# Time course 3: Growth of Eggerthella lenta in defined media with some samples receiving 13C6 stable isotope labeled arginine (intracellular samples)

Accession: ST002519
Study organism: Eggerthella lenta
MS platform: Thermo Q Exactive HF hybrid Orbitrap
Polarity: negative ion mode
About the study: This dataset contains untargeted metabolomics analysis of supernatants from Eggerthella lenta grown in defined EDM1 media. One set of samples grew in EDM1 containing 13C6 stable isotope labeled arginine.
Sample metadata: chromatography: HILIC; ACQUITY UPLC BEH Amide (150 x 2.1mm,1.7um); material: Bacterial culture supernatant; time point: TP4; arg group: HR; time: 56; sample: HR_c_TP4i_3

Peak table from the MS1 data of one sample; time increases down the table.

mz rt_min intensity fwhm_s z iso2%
293.9745 7.34 1.3e5 4 - -
144.9560 7.34 1.1e5 11 - -
292.9668 7.34 4.6e4 3 - -
230.9667 7.34 4.6e4 4 - -
145.9308 7.34 2.6e4 31 - -
338.9721 7.34 2.5e4 3 - -
233.9364 7.34 1.8e4 11 - -
242.8545 7.34 1.4e4 14 - -
196.8774 7.34 1.4e4 14 - -
148.0439 7.35 5.2e4 6 - -
295.9750 7.35 3.6e4 4 - -
297.9702 7.35 2.6e4 3 - -
206.9061 7.35 1.9e4 24 - -
361.9621 7.35 1.7e4 3 - -
157.9314 7.36 4.9e4 11 - -
174.9562 7.36 2.4e4 29 - -
114.9342 7.37 1.9e5 35 - -
118.9242 7.37 1.8e5 36 - -
273.8914 7.37 1.8e5 20 - -
100.9155 7.37 1.6e5 8 - -
144.8920 7.37 1.3e5 13 - -
239.9033 7.37 1.1e5 22 - -
143.9157 7.37 7.5e4 24 - -
144.9304 7.37 6.3e4 15 - -
100.9306 7.37 6.3e4 6 - -
144.9169 7.37 5.9e4 14 - -
144.9185 7.37 4.4e4 5 - -
214.8800 7.37 4.1e4 30 - -
171.9107 7.37 3.4e4 22 - -
160.0616 7.37 2.8e4 4 - -
211.8856 7.37 2.3e4 22 - -
84.9387 7.37 2.2e4 32 - -
275.8883 7.37 2.2e4 6 - -
101.9371 7.37 2.0e4 14 - -
295.8315 7.37 2.0e4 24 - -
156.0304 7.37 1.9e4 63 - -
101.9151 7.37 1.8e4 17 - -
197.9096 7.37 1.8e4 14 - -
216.8768 7.37 1.5e4 17 - -
116.9055 7.38 6.3e4 8 - -
73.0295 7.38 5.6e4 40 - -
224.9088 7.38 3.2e4 29 - -
196.8949 7.38 2.9e4 26 - -
221.8427 7.38 2.5e4 20 - -
140.9862 7.38 1.9e4 24 - -
82.9720 7.38 1.6e4 21 - -
231.9251 7.38 1.5e4 10 - -
340.7967 7.38 1.4e4 24 - -
221.9144 7.38 1.3e4 13 - -
178.9033 7.40 3.2e4 29 - -
148.9188 7.40 2.8e4 25 - -
128.0089 7.40 1.7e4 36 - -
379.8217 7.40 1.5e4 13 - -
128.9286 7.41 2.7e4 29 - -
236.9296 7.41 1.8e4 37 - -
170.8335 7.41 1.5e4 12 - -
130.0510 7.42 1.7e5 4 - -
335.8915 7.42 1.4e5 27 - -
285.9089 7.42 1.4e5 27 1 -
118.9269 7.42 1.0e5 33 - -
311.8339 7.42 3.4e4 13 - -
118.9327 7.42 2.7e4 15 - -
277.8771 7.42 2.3e4 25 - -
175.9087 7.42 1.4e4 14 - -
123.9021 7.42 1.4e4 10 - -
342.8553 7.42 1.4e4 6 - -
192.9115 7.44 4.8e4 30 - -
229.9012 7.44 4.4e4 14 - -
128.0618 7.44 2.2e4 10 - -
225.9060 7.44 1.9e4 8 - -
209.9193 7.44 1.8e4 11 - -
261.8513 7.44 1.5e4 19 - -
342.8778 7.44 1.4e4 7 - -
333.8965 7.44 1.4e4 13 - -
115.5701 7.44 1.4e4 21 - -
385.8340 7.44 1.3e4 5 - -
78.9591 7.44 1.3e4 30 - -
196.8535 7.44 1.3e4 8 - -
307.8565 7.44 1.6e4 25 - -
135.8948 7.46 1.4e5 9 - -
144.9270 7.46 1.1e5 7 - -
96.9697 7.46 1.1e5 33 - -
275.8801 7.46 5.2e4 29 - -
167.8367 7.46 4.1e4 11 - -
100.9394 7.46 3.2e4 16 - -
336.8919 7.46 2.2e4 10 - -
257.9139 7.46 2.0e4 21 - -
101.9526 7.46 1.7e4 22 - -
191.9323 7.46 1.7e4 11 - -
388.8424 7.46 1.7e4 6 - -
170.8710 7.46 1.4e4 13 - -
100.9376 7.47 6.2e4 8 - -
169.8340 7.47 5.4e4 11 - -
403.8790 7.47 3.4e4 13 - -
289.8860 7.47 3.2e4 10 - -
136.8631 7.47 2.8e4 13 - -
237.8715 7.47 2.2e4 11 - -
243.8996 7.47 1.5e4 6 - -
312.8365 7.48 1.3e5 13 1 11
134.8655 7.48 6.4e4 13 - -
